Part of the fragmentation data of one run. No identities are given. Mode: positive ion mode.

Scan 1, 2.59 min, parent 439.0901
439.090=72 342.082=2 327.061=5 326.058=33 325.082=9 324.079=59 296.098=4 255.051=1 230.052=4 229.049=35 213.057=1 212.050=12 211.047=100 184.068=5 183.065=48 125.997=3 116.017=19 98.014=3 87.059=1 86.056=32

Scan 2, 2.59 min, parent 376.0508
376.050=36 279.046=3 263.016=3 251.036=1 246.018=3 245.016=19 244.015=3 230.052=11 229.049=100 228.999=1 223.055=1 218.037=3 217.033=23 211.052=1 185.082=1 184.069=1 183.065=4 178.053=1 132.041=1 121.027=5 120.025=38 116.017=3 110.020=3 103.006=2 98.014=2 86.057=7

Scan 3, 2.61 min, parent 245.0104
245.010=100 218.034=2 217.030=8 189.047=1 172.029=7 155.003=3 153.999=38 152.992=6 148.004=1 137.002=1 130.985=2 126.018=1 125.011=1 121.026=4 120.022=61 111.973=1 105.018=1 103.003=1 98.012=14 93.024=1 91.010=1

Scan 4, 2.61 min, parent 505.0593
277.021=4 250.045=2 249.040=11 231.049=1 231.005=2 230.047=11 230.003=16 229.045=100 226.009=3 212.985=2 198.029=1 183.060=2 137.012=2 136.010=17 120.022=1 116.014=1 86.054=6

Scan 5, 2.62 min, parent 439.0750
439.075=78 342.072=2 328.055=2 327.048=5 326.046=34 325.071=10 324.069=57 296.088=3 255.045=2 230.046=5 229.042=40 213.055=7 212.044=13 211.040=100 197.030=1 185.073=3 184.062=6 183.059=60 155.077=1 155.003=2 127.024=3 125.992=4 120.021=2 117.014=2 116.013=29 110.016=2 98.011=6 87.056=3 86.054=46

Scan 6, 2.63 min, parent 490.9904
490.991=90 377.987=3 376.983=14 375.983=83 361.016=7 360.015=30 357.983=7 328.009=2 264.011=9 263.009=46 246.010=6 245.007=36 244.007=4 235.028=12 230.043=12 229.993=4 229.041=100 228.988=39 218.030=3 217.027=25 202.008=2 201.006=24 183.057=3 181.008=7 173.026=5 137.008=2 136.008=22 121.023=3 120.021=67 118.987=2 117.015=3 116.013=33 105.004=2 104.001=34 98.012=2 86.054=8

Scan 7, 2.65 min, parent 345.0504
331.009=1 330.030=3 319.056=3 302.055=1 279.005=2 261.004=2 252.028=8 251.027=70 234.008=6 233.024=2 231.046=1 230.043=5 229.041=47 224.047=5 223.045=43 217.044=4 211.042=4 206.025=3 190.040=1 183.060=6 179.048=3 178.046=30 165.978=8 148.004=1 137.998=6 122.991=1 117.016=2 116.013=30 111.020=4 110.016=100 107.006=1 95.012=2 92.999=2 87.056=2 86.054=20 83.018=3

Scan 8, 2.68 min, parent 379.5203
373.980=7 345.017=13 344.011=42 342.011=11 326.011=19 322.033=7 316.006=7 298.004=6 268.033=51 253.031=9 246.007=14 245.008=53 244.009=11 229.045=17 229.005=25 227.995=10 226.989=58 218.031=13 217.026=74 213.053=8 199.008=24 183.022=19 171.027=26 169.048=7 169.010=12 147.002=7 143.047=64 141.032=10 120.022=44 118.027=100 116.010=9 115.028=6 110.016=7 102.004=41 86.053=16 84.003=22

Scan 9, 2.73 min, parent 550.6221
507.105=1 399.079=3 366.109=4 365.105=17 360.079=4 338.122=2 337.120=12 302.058=1 264.061=1 263.057=9 261.042=2 252.056=3 246.054=1 245.053=10 240.096=3 236.073=2 235.071=16 233.055=1 232.047=2 231.045=11 230.042=100 229.083=2 218.070=2 217.067=12 213.021=9 195.054=1 183.093=10 156.037=1 155.033=17 137.036=3 136.033=27 133.019=4 127.047=5 120.043=4 116.035=3 86.069=2

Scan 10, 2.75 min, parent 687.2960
685.329=100 684.335=17 534.186=5 441.232=6 440.224=17 332.157=6 331.158=16 288.103=7 280.148=5 265.116=11 263.120=6 247.106=7 246.070=5 245.116=7 230.146=11 230.101=16 229.142=99 218.080=17 217.122=11 217.070=14 215.126=8 212.088=13 209.079=5 207.104=5 197.116=6 189.078=5 185.086=8 183.138=11 181.087=5 167.073=7 155.072=12 128.072=7 125.066=7 120.072=10 116.063=5 86.091=15

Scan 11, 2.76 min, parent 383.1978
381.186=7 381.130=4 376.185=5 368.223=10 357.189=4 324.125=4 323.202=5 299.132=37 275.136=13 267.087=4 258.150=4 256.156=4 255.146=22 249.115=4 247.143=7 244.112=7 238.124=6 222.108=5 215.123=5 204.069=4 203.108=4 185.158=6 183.138=5 152.094=3 146.088=3 138.090=4 136.081=10 134.089=4 134.064=21 120.074=4 120.050=7 119.055=8 117.065=4 116.064=100 110.066=5 86.091=36

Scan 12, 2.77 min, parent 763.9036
761.460=5 760.400=5 657.337=4 656.327=11 609.353=3 507.267=5 365.219=8 357.217=5 344.179=4 337.225=11 326.207=3 300.122=5 263.138=7 255.162=4 252.131=3 245.132=21 244.130=100 235.144=8 230.117=6 229.158=7 227.103=4 217.135=14 215.141=3 213.088=7 211.148=5 197.129=4 183.150=18 169.134=3 155.081=13 147.077=15 136.076=12 130.049=6 127.087=4 116.070=3 115.085=3 86.095=6

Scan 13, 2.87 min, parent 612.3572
584.328=7 583.327=16 455.267=9 427.272=6 395.264=6 345.184=6 344.184=40 342.184=13 298.213=10 296.197=8 288.153=9 287.151=49 260.161=6 259.156=28 247.128=5 245.116=44 230.113=5 229.120=8 227.103=14 217.134=19 209.091=4 200.147=4 199.145=39 199.108=10 197.129=13 195.113=8 183.112=4 181.098=4 175.070=12 174.066=100 171.149=27 169.133=10 126.055=6 120.080=18 86.097=11 84.043=5

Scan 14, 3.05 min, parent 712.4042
712.404=9 583.336=3 473.274=7 389.212=3 388.204=17 387.203=83 383.223=3 360.194=7 359.209=12 344.183=7 326.211=4 276.131=5 275.124=19 274.119=100 246.123=17 245.113=7 230.115=4 229.155=8 229.115=4 228.113=35 228.070=4 215.143=4 212.113=4 200.120=4 197.123=3 186.068=9 183.147=3 178.059=14 169.132=4 167.118=3 161.055=5 160.049=18 132.055=4 120.080=4 116.069=4 86.097=7

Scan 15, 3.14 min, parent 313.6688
303.138=3 302.130=7 301.129=43 275.141=2 274.139=12 273.134=98 256.123=3 255.128=3 231.084=2 218.077=2 217.071=4 211.144=2 207.059=6 206.056=66 206.003=2 205.072=7 188.043=11 186.097=2 183.146=6 180.068=2 179.063=10 178.061=100 164.108=3 162.063=1 161.049=2 160.049=19 136.051=4 136.035=2 133.036=4 132.056=9 122.098=1 117.070=4 116.070=69 105.070=2 105.031=1 86.094=13

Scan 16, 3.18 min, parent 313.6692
303.104=3 302.118=4 301.126=34 297.068=3 285.149=3 283.102=6 277.211=4 274.135=6 273.135=100 273.098=7 268.135=4 231.093=3 207.060=8 206.056=41 196.120=4 188.044=17 179.066=17 178.061=79 175.149=3 167.057=3 166.039=3 162.061=4 160.051=12 149.054=5 148.075=4 142.953=4 142.054=4 136.097=4 136.054=4 122.095=4 120.078=9 119.074=3 117.069=8 116.071=83 105.068=3 86.094=19

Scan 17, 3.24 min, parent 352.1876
352.186=60 322.108=3 308.208=2 307.205=3 257.107=2 237.115=2 236.111=15 235.107=100 221.168=4 208.098=2 207.113=7 198.104=2 194.151=2 194.120=6 193.135=2 180.120=5 179.119=71 178.801=2 174.048=2 169.061=4 167.119=2 166.133=2 165.068=2 163.083=3 158.110=2 151.085=2 147.113=2 145.078=2 141.052=2 137.108=13 123.054=21 116.071=2 103.054=2 96.046=4 86.094=5 85.032=2

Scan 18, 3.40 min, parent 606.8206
605.306=7 604.307=9 596.338=4 594.322=10 512.284=4 489.232=5 473.245=4 472.239=7 441.197=3 399.198=5 375.183=4 366.216=4 365.219=22 345.183=3 344.182=7 338.230=4 337.221=18 252.130=3 247.130=3 245.120=8 244.131=4 231.114=10 230.113=100 227.104=4 223.152=3 218.135=4 217.135=8 213.089=6 183.140=4 155.081=11 154.118=4 136.075=57 133.055=7 129.099=4 120.081=8 86.097=5

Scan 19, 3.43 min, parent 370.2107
368.200=3 351.159=3 343.175=4 318.097=4 302.138=11 301.130=75 301.006=3 297.117=3 275.147=7 274.138=20 273.135=100 242.150=3 241.157=4 231.085=5 230.154=10 229.154=81 217.074=3 212.151=3 211.144=11 207.062=4 206.055=22 205.087=3 188.046=4 186.103=4 183.146=18 179.062=11 178.061=55 160.050=18 159.076=4 132.101=5 132.057=4 120.082=6 116.071=4 101.074=3 87.101=4 86.096=14

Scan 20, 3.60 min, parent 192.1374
192.139=100 186.935=10 179.049=15 173.073=9 167.049=11 163.069=9 161.043=20 156.059=14 152.951=6 150.036=9 149.013=12 139.014=67 128.985=7 122.092=50 109.100=18 107.055=27 105.067=66 103.014=9 85.065=11

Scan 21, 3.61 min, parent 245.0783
245.078=100 243.015=1 233.009=1 230.161=1 219.053=1 218.057=1 217.133=1 217.035=1 215.995=1 215.021=1 214.160=1 202.036=1 201.139=1 200.099=1 194.940=1 192.030=1 184.931=2 181.093=1 180.986=1 178.066=1 154.075=2 143.074=1 142.016=1 137.008=1 128.036=1 127.040=1 124.089=1 120.085=1 120.055=1 105.058=2 98.055=1 97.062=1 87.099=1 84.956=1 84.079=1

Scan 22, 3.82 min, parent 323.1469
323.149=100 320.081=7 304.155=7 289.112=4 285.821=6 282.150=12 281.074=6 280.190=13 276.145=6 275.105=7 251.121=16 244.966=6 229.058=8 226.940=5 223.109=8 177.010=6 169.148=7 162.125=9 154.067=8 132.102=9 115.060=9 105.031=4 101.073=10 86.096=16

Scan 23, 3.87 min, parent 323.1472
323.148=100 321.198=8 317.091=11 303.119=5 303.055=6 281.988=9 279.850=9 277.107=6 276.165=12 276.133=8 268.117=10 260.125=15 253.118=10 244.135=15 238.986=11 238.908=7 221.089=9 219.024=8 211.144=8 205.100=11 203.052=8 197.126=9 196.897=12 177.095=8 175.005=11 166.087=8 160.111=12 155.019=10 132.081=11 120.082=10 116.000=11 111.059=10 86.101=13

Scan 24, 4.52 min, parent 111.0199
109.037=21 108.007=12 107.015=15 106.014=92 105.008=12 100.949=8 98.004=27 97.092=12 97.010=100 96.989=8 96.011=30 89.004=22 88.005=53 87.005=12 83.992=10 79.015=13

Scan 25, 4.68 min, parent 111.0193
108.941=6 107.012=16 106.055=4 106.014=68 100.010=9 98.006=26 97.009=100 96.957=5 96.931=4 96.008=38 88.001=26 87.004=41 78.997=9

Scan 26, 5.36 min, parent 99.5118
98.009=13 97.994=11 97.010=100 92.945=5 88.023=11 88.004=37 78.998=9

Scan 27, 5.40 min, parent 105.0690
105.068=100 103.053=13 88.005=4 80.060=7 79.053=22

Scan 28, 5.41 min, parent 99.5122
97.027=44 97.009=100 96.989=16 88.023=10 88.005=22 86.996=8 79.101=8 79.017=5 78.999=21 78.927=8 74.937=10

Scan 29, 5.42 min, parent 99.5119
97.073=19 97.008=100 94.943=22 88.006=82 87.001=24

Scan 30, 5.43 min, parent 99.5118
98.010=13 97.009=100 91.960=11 88.025=13 88.000=6 80.974=8 74.939=14

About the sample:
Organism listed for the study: Escherichia coli
Mass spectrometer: maXis 4G
Extract: solid-phase extraction, methanol eluate
Material: culture supernatant
Medium: tryptic soy broth
Data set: AMG Bloom Attack
Tags: bacteria, cultures, bloom
